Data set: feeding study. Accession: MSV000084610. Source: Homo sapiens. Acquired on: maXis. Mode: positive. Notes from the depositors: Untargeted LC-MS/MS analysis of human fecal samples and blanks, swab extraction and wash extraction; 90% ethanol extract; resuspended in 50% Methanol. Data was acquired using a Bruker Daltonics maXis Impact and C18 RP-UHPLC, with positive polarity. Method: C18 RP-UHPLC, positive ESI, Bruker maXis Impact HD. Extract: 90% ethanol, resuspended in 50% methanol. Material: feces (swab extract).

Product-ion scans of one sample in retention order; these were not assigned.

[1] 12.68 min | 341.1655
• 121.066 15
• 123.044 24
• 125.025 9
• 137.060 7
• 138.068 9
• 149.060 7
• 155.071 9
• 165.057 10
• 177.093 9
• 179.074 7
• 181.086 21
• 183.067 58
• 191.072 8
• 193.089 14
• 197.083 14
• 207.105 8
• 209.083 100
• 210.090 12
• 211.097 9
• 223.098 16
• 225.077 7
• 235.138 7
• 237.114 7
• 255.129 23
• 265.113 7
• 339.151 9
• 339.181 7
• 341.166 28

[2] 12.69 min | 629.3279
• 123.045 66
• 137.061 47
• 165.056 18
• 177.094 18
• 179.072 21
• 181.087 34
• 183.067 32
• 193.088 19
• 195.103 32
• 197.084 37
• 209.084 43
• 237.117 29
• 251.133 22
• 253.148 19
• 255.126 61
• 267.126 22
• 269.142 23
• 295.157 32
• 311.155 26
• 313.171 30
• 323.155 27
• 325.170 39
• 327.150 19
• 329.165 100
• 337.170 18
• 341.164 28
• 627.335 23
• 629.336 20

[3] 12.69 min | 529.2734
• 123.045 100
• 124.049 21
• 137.061 32
• 179.073 45
• 179.109 24
• 181.089 66
• 183.068 35
• 193.088 27
• 195.103 31
• 197.084 56
• 209.084 73
• 211.100 34
• 223.101 26
• 235.138 29
• 237.115 29
• 239.133 28
• 251.132 24
• 253.149 23
• 255.127 67
• 267.126 65
• 269.142 24
• 283.122 37
• 295.160 30
• 323.157 24
• 327.151 21
• 329.165 33
• 527.291 28
• 529.280 40

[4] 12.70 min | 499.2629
• 121.066 35
• 123.045 99
• 137.060 74
• 163.076 33
• 177.094 38
• 179.073 25
• 179.108 27
• 181.088 100
• 183.067 36
• 193.087 35
• 195.105 60
• 197.084 51
• 209.082 42
• 221.123 31
• 223.099 34
• 235.138 35
• 237.117 85
• 239.096 28
• 251.130 29
• 253.108 28
• 253.147 33
• 255.127 70
• 267.126 29
• 283.119 27
• 295.160 60
• 325.172 24
• 497.281 32
• 499.261 27

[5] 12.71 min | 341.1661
• 123.046 39
• 125.025 7
• 137.059 14
• 139.079 13
• 165.056 18
• 179.070 8
• 181.088 19
• 183.068 50
• 193.088 11
• 195.103 9
• 197.082 10
• 197.119 12
• 207.106 11
• 209.083 100
• 211.098 7
• 223.101 12
• 225.082 9
• 249.117 10
• 251.098 10
• 251.134 10
• 253.150 9
• 255.127 23
• 267.126 8
• 281.138 7
• 311.118 13
• 339.148 18
• 339.192 13
• 341.167 28

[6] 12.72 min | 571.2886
• 121.065 16
• 123.045 100
• 137.061 22
• 179.073 27
• 181.089 60
• 183.068 20
• 193.088 45
• 195.103 41
• 197.084 59
• 209.084 50
• 211.099 16
• 221.121 19
• 223.100 31
• 235.136 18
• 237.116 45
• 253.109 22
• 253.146 17
• 255.126 46
• 265.114 18
• 267.128 31
• 295.126 18
• 295.160 26
• 311.154 37
• 313.171 36
• 325.171 18
• 327.148 16
• 329.165 61
• 569.303 28

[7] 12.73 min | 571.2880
• 123.045 100
• 137.061 45
• 177.095 23
• 179.072 22
• 179.109 25
• 181.087 48
• 183.067 34
• 193.088 35
• 195.103 54
• 197.082 50
• 209.082 70
• 211.100 24
• 223.101 29
• 237.116 52
• 239.098 23
• 251.096 23
• 251.132 30
• 253.112 36
• 253.146 23
• 255.127 69
• 267.128 44
• 269.141 29
• 295.162 31
• 311.155 36
• 313.172 34
• 325.172 25
• 329.166 81
• 569.308 44

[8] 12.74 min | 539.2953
• 123.046 100
• 137.061 38
• 179.072 27
• 179.109 38
• 181.089 66
• 193.087 40
• 195.105 54
• 197.085 27
• 209.084 70
• 221.119 29
• 223.100 56
• 235.137 45
• 237.115 70
• 251.133 29
• 253.112 33
• 255.127 27
• 267.127 35
• 277.151 35
• 279.125 31
• 281.146 26
• 293.141 38
• 293.179 30
• 295.122 30
• 295.161 39
• 311.156 27
• 537.279 35
• 537.315 31
• 539.295 55

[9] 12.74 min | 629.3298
• 123.045 67
• 137.060 31
• 181.089 43
• 183.068 21
• 193.087 24
• 195.103 42
• 197.083 41
• 209.083 47
• 223.102 22
• 237.116 26
• 239.094 27
• 253.110 30
• 255.127 64
• 267.126 30
• 295.160 32
• 311.153 37
• 313.170 32
• 323.156 41
• 325.172 29
• 327.149 23
• 329.166 100
• 341.167 29
• 353.167 22
• 355.181 21
• 369.197 23
• 385.196 21
• 627.354 24
• 629.329 29

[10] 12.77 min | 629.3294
• 123.045 46
• 137.061 43
• 181.089 47
• 183.067 22
• 195.104 28
• 197.084 39
• 209.085 34
• 221.121 15
• 223.101 23
• 235.137 15
• 237.116 30
• 251.128 18
• 253.113 20
• 253.147 15
• 255.127 59
• 269.142 15
• 295.157 24
• 309.141 15
• 311.155 16
• 313.169 26
• 323.154 33
• 325.172 42
• 329.166 100
• 330.171 16
• 341.164 32
• 369.199 17
• 627.540 17
• 629.333 22

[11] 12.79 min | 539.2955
• 123.045 100
• 137.062 46
• 177.092 43
• 179.072 35
• 179.109 33
• 181.087 61
• 193.090 44
• 195.103 61
• 209.083 54
• 221.121 43
• 223.099 43
• 235.136 58
• 237.116 85
• 251.133 48
• 253.110 32
• 255.125 37
• 267.127 38
• 277.148 30
• 279.165 31
• 293.145 50
• 293.180 44
• 295.123 51
• 295.159 77
• 307.157 28
• 351.186 30
• 537.277 41
• 537.319 30
• 539.297 45

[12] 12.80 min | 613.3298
• 123.045 100
• 137.061 39
• 181.088 95
• 183.068 30
• 195.105 52
• 197.084 55
• 209.083 65
• 211.098 30
• 223.101 34
• 237.115 49
• 251.131 35
• 253.110 32
• 255.128 71
• 295.124 31
• 295.159 44
• 307.158 30
• 309.137 38
• 309.175 29
• 311.154 60
• 313.170 60
• 323.153 34
• 325.172 30
• 327.151 31
• 329.164 100
• 339.151 32
• 341.166 47
• 351.183 33
• 613.336 35

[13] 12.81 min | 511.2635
• 123.044 100
• 137.060 30
• 163.077 21
• 165.056 20
• 177.092 32
• 179.072 22
• 181.088 38
• 183.069 20
• 193.090 30
• 197.085 24
• 209.084 65
• 221.121 21
• 223.100 40
• 235.137 33
• 237.116 47
• 249.118 21
• 251.096 21
• 251.132 33
• 253.111 22
• 265.112 28
• 267.126 46
• 277.149 22
• 279.128 22
• 293.180 22
• 295.157 33
• 323.153 28
• 509.255 20
• 511.265 31

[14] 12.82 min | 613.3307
• 123.045 100
• 137.061 42
• 179.072 34
• 179.108 24
• 181.089 46
• 183.068 32
• 193.089 36
• 195.105 30
• 197.084 31
• 209.083 35
• 211.099 21
• 223.100 37
• 237.116 57
• 253.111 34
• 253.149 22
• 255.127 31
• 267.128 30
• 295.124 24
• 295.159 51
• 307.160 26
• 309.139 24
• 311.154 56
• 313.171 36
• 323.156 31
• 325.169 28
• 329.168 83
• 341.165 35
• 611.349 26

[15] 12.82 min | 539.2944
• 123.045 100
• 137.060 36
• 163.078 36
• 177.093 44
• 179.073 29
• 181.089 64
• 193.088 33
• 195.106 54
• 197.084 50
• 209.084 62
• 223.102 51
• 235.135 75
• 237.117 78
• 251.096 30
• 251.132 50
• 253.111 30
• 255.128 38
• 267.127 47
• 277.146 39
• 279.126 34
• 281.145 32
• 283.124 30
• 293.144 36
• 293.182 31
• 295.125 47
• 295.162 75
• 537.281 40
• 539.299 51

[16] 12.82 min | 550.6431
• 123.045 10
• 137.061 5
• 179.073 2
• 179.109 2
• 181.089 4
• 191.073 3
• 193.089 3
• 195.105 3
• 197.083 7
• 209.083 5
• 211.099 3
• 237.117 4
• 251.097 2
• 251.134 4
• 255.127 4
• 265.111 2
• 267.128 3
• 269.141 2
• 271.122 2
• 279.131 4
• 293.181 2
• 295.122 3
• 295.160 4
• 298.358 4
• 311.155 2
• 323.159 2
• 547.369 2
• 550.644 100

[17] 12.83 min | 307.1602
• 123.047 6
• 163.077 7
• 181.087 9
• 191.073 12
• 219.137 8
• 221.155 6
• 235.136 12
• 247.102 21
• 247.138 6
• 249.114 36
• 249.152 7
• 251.092 11
• 251.132 38
• 252.137 6
• 261.154 6
• 289.141 6
• 305.164 100
• 305.217 15
• 307.159 77

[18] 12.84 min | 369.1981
• 121.068 24
• 123.045 80
• 123.082 12
• 137.061 37
• 138.069 13
• 163.078 12
• 165.057 20
• 177.094 11
• 179.072 33
• 179.108 17
• 181.089 55
• 183.068 68
• 195.104 15
• 197.085 19
• 209.084 100
• 223.100 19
• 237.116 93
• 239.101 14
• 251.132 14
• 255.127 36
• 277.146 13
• 293.147 18
• 295.162 11
• 309.139 11
• 309.175 15
• 367.181 34
• 367.218 39
• 369.196 44

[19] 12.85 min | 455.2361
• 121.067 18
• 123.045 100
• 125.024 15
• 137.061 31
• 177.095 24
• 179.109 19
• 181.088 69
• 183.069 19
• 193.089 33
• 195.104 28
• 197.084 28
• 209.083 60
• 221.120 28
• 223.100 40
• 235.138 27
• 237.116 29
• 249.116 15
• 251.131 31
• 255.129 35
• 265.113 17
• 267.128 45
• 269.144 17
• 281.144 18
• 283.123 17
• 295.161 19
• 325.173 15
• 453.225 21
• 455.236 42

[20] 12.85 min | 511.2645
• 123.046 94
• 137.061 52
• 177.094 25
• 179.109 31
• 181.089 57
• 191.072 27
• 193.088 62
• 195.104 42
• 197.084 51
• 207.103 25
• 209.085 100
• 223.099 56
• 235.136 40
• 237.117 53
• 239.095 30
• 249.116 41
• 251.096 35
• 251.133 47
• 253.109 22
• 255.126 23
• 265.113 22
• 267.127 66
• 281.142 23
• 295.123 24
• 295.158 23
• 307.161 28
• 509.268 43
• 511.268 52

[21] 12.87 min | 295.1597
• 97.067 4
• 121.103 4
• 123.046 24
• 123.084 8
• 137.059 6
• 137.099 5
• 165.056 4
• 179.073 83
• 179.105 4
• 180.072 6
• 191.109 4
• 195.106 25
• 196.108 5
• 207.106 8
• 221.120 12
• 223.101 12
• 235.101 13
• 235.138 11
• 237.115 100
• 238.120 9
• 239.125 6
• 293.110 5
• 293.143 17
• 293.180 16
• 295.159 32

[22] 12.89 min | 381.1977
• 121.065 51
• 123.044 43
• 125.025 16
• 137.061 16
• 139.077 19
• 163.077 23
• 165.057 16
• 177.094 22
• 179.074 45
• 179.108 21
• 181.088 39
• 191.073 20
• 193.089 52
• 195.104 33
• 209.083 100
• 210.088 17
• 223.103 46
• 233.119 15
• 237.117 38
• 251.131 31
• 253.110 25
• 267.127 23
• 307.158 22
• 321.140 18
• 323.158 22
• 379.183 45
• 379.216 25
• 381.198 60

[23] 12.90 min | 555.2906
• 123.045 100
• 137.061 48
• 163.077 27
• 179.072 24
• 179.110 25
• 181.088 72
• 183.067 32
• 193.090 25
• 195.104 61
• 197.084 47
• 209.085 48
• 223.098 38
• 235.136 24
• 237.116 70
• 251.133 47
• 253.111 28
• 253.150 28
• 255.127 39
• 267.126 55
• 295.125 28
• 295.159 55
• 309.136 24
• 309.175 30
• 311.156 47
• 325.169 28
• 552.647 80
• 553.304 43
• 555.294 31

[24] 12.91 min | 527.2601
• 121.066 24
• 123.046 80
• 137.062 38
• 165.057 22
• 179.108 32
• 181.089 100
• 183.067 21
• 193.087 27
• 195.103 38
• 197.083 44
• 207.104 24
• 209.085 82
• 211.103 27
• 223.100 72
• 237.117 44
• 251.097 25
• 253.109 21
• 253.147 22
• 255.128 34
• 267.128 51
• 279.127 25
• 281.146 22
• 283.123 31
• 295.159 24
• 309.175 21
• 339.190 25
• 525.283 41
• 527.260 21

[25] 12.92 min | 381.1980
• 121.066 40
• 123.046 68
• 137.062 29
• 163.075 25
• 177.093 22
• 179.073 26
• 179.108 25
• 181.089 27
• 183.069 22
• 191.073 20
• 193.090 41
• 195.105 33
• 197.082 20
• 209.084 100
• 223.101 46
• 235.135 19
• 237.115 39
• 251.093 22
• 251.133 21
• 253.114 18
• 255.128 24
• 295.157 18
• 321.141 18
• 321.171 17
• 323.157 16
• 379.182 39
• 379.218 35
• 381.200 42

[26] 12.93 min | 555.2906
• 123.044 100
• 137.061 58
• 165.056 33
• 177.094 29
• 179.075 30
• 181.088 70
• 193.088 37
• 195.105 49
• 197.084 44
• 209.084 43
• 211.100 28
• 223.100 50
• 235.136 44
• 237.115 78
• 251.093 30
• 251.130 50
• 253.113 30
• 253.148 35
• 255.128 47
• 267.126 45
• 295.123 34
• 295.158 42
• 311.152 38
• 313.172 39
• 323.157 29
• 329.165 32
• 552.650 68
• 553.306 42

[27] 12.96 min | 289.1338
• 101.064 5
• 111.045 5
• 111.085 5
• 123.083 7
• 243.122 6
• 289.134 100

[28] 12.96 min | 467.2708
• 123.045 100
• 137.061 32
• 163.078 36
• 177.095 31
• 179.072 37
• 179.108 21
• 181.089 79
• 191.072 19
• 193.088 56
• 195.104 28
• 209.083 58
• 221.120 37
• 223.099 47
• 233.122 19
• 235.136 49
• 237.116 57
• 239.093 32
• 251.131 25
• 265.112 23
• 267.127 34
• 279.125 22
• 279.163 23
• 283.123 19
• 293.146 22
• 295.160 27
• 351.184 26
• 465.252 50
• 467.274 30

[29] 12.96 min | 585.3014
• 123.044 83
• 137.061 52
• 138.067 20
• 181.088 60
• 183.066 29
• 193.088 32
• 195.105 27
• 197.083 54
• 209.086 62
• 223.099 31
• 237.116 49
• 255.126 43
• 265.111 20
• 267.127 36
• 269.144 22
• 281.141 25
• 283.121 20
• 295.160 27
• 309.174 26
• 311.155 34
• 313.172 44
• 323.154 25
• 325.168 27
• 327.150 27
• 329.164 100
• 341.168 42
• 583.324 23
• 585.308 24

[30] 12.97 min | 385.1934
• 95.051 7
• 121.065 22
• 123.045 56
• 125.024 8
• 137.060 23
• 138.067 12
• 163.076 16
• 177.094 11
• 179.073 19
• 179.110 14
• 181.088 38
• 183.068 55
• 193.086 7
• 195.104 18
• 197.083 27
• 209.082 12
• 211.099 9
• 223.099 17
• 237.118 18
• 251.131 9
• 253.110 9
• 255.126 100
• 256.132 14
• 295.159 8
• 311.153 12
• 383.211 11
• 383.248 8
• 385.194 13

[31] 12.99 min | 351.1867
• 121.066 12
• 123.046 21
• 125.024 11
• 165.092 14
• 177.093 12
• 179.073 15
• 181.087 30
• 193.088 37
• 209.084 31
• 219.103 13
• 221.120 22
• 223.104 24
• 233.118 11
• 235.101 47
• 235.138 35
• 237.116 28
• 239.096 14
• 263.129 12
• 265.148 30
• 277.145 12
• 279.129 14
• 291.127 22
• 291.166 26
• 291.235 18
• 293.146 75
• 295.159 16
• 349.204 92
• 351.189 100

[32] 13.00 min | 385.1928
• 121.066 31
• 123.045 58
• 125.024 7
• 135.083 8
• 137.061 22
• 138.067 8
• 163.078 11
• 165.057 8
• 177.091 7
• 179.072 19
• 179.109 15
• 181.087 32
• 183.067 62
• 193.090 13
• 195.103 25
• 197.083 29
• 209.086 14
• 223.100 13
• 225.079 7
• 237.116 23
• 251.132 13
• 253.110 16
• 253.150 7
• 255.127 100
• 295.158 8
• 311.160 7
• 383.219 9
• 385.196 10

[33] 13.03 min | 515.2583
• 121.064 21
• 123.044 100
• 137.061 55
• 179.072 23
• 179.107 25
• 181.087 93
• 183.066 32
• 193.089 28
• 195.104 47
• 197.083 68
• 209.084 62
• 211.099 25
• 223.099 29
• 235.137 23
• 237.113 33
• 239.131 19
• 251.132 29
• 253.111 28
• 253.145 20
• 255.126 65
• 267.126 44
• 269.142 21
• 295.159 30
• 309.177 20
• 325.171 36
• 383.211 21
• 513.276 40
• 515.264 24

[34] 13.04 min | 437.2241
• 123.044 100
• 137.060 21
• 177.093 20
• 181.087 28
• 191.071 22
• 193.087 46
• 195.103 25
• 197.084 29
• 209.082 63
• 221.120 31
• 223.100 31
• 235.136 23
• 237.116 47
• 249.116 36
• 251.097 20
• 265.110 20
• 267.127 36
• 277.147 23
• 307.155 36
• 309.176 22
• 377.239 25
• 379.219 21
• 381.198 21
• 434.305 20
• 435.213 31
• 435.239 33
• 435.290 22
• 437.228 72

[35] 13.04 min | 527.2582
• 123.044 100
• 137.059 35
• 177.094 21
• 179.071 28
• 179.108 22
• 181.087 58
• 183.066 20
• 193.088 46
• 195.105 43
• 197.084 38
• 209.083 86
• 221.122 26
• 223.098 73
• 235.137 30
• 237.114 49
• 251.131 32
• 253.111 26
• 255.127 23
• 267.127 61
• 279.126 25
• 281.143 39
• 283.122 41
• 295.160 36
• 325.167 29
• 329.165 21
• 339.187 21
• 525.285 38
• 527.259 24

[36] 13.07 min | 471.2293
• 123.044 83
• 137.061 34
• 163.076 20
• 165.056 17
• 179.072 19
• 179.110 19
• 181.088 65
• 183.066 22
• 193.087 41
• 197.082 29
• 207.105 19
• 209.084 100
• 211.100 22
• 221.117 18
• 223.100 52
• 225.077 18
• 235.135 18
• 237.115 21
• 255.125 45
• 265.112 17
• 265.146 17
• 267.126 59
• 269.141 17
• 281.142 32
• 295.157 17
• 325.168 23
• 469.250 38
• 471.235 17

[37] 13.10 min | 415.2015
• 97.066 16
• 123.044 49
• 123.083 30
• 137.060 26
• 139.075 13
• 155.074 10
• 163.076 11
• 179.070 12
• 181.085 30
• 183.065 22
• 193.086 20
• 195.103 12
• 197.083 25
• 209.083 100
• 211.098 15
• 213.113 17
• 223.097 44
• 249.116 10
• 253.109 20
• 255.124 55
• 265.110 10
• 267.125 32
• 269.139 10
• 281.140 10
• 283.120 17
• 339.151 10
• 413.188 18
• 413.220 14

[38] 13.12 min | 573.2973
• 123.044 100
• 137.061 69
• 179.070 40
• 179.107 23
• 181.086 87
• 183.066 30
• 195.103 55
• 197.081 70
• 209.083 55
• 211.096 26
• 221.119 26
• 223.098 41
• 235.135 22
• 237.113 54
• 239.130 26
• 251.129 29
• 253.109 22
• 255.125 80
• 267.125 29
• 283.121 22
• 295.158 39
• 309.173 22
• 311.151 39
• 313.167 45
• 325.165 31
• 329.163 72
• 571.312 54
• 573.294 40

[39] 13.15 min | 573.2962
• 123.043 100
• 123.080 22
• 137.060 61
• 179.070 21
• 181.086 78
• 183.067 22
• 195.102 55
• 197.083 56
• 209.082 69
• 211.097 33
• 223.097 27
• 237.114 37
• 239.127 32
• 251.129 30
• 253.146 43
• 255.124 54
• 267.127 28
• 281.141 28
• 283.121 30
• 295.155 30
• 309.172 23
• 311.151 33
• 325.164 24
• 329.161 43
• 341.158 20
• 383.211 20
• 571.317 47
• 573.295 30

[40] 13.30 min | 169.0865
• 70.957 3
• 84.938 6
• 84.960 100
• 85.966 3
• 91.057 4
• 102.970 12
• 113.962 5
• 123.081 10
• 131.000 3
• 139.006 5
• 139.072 3
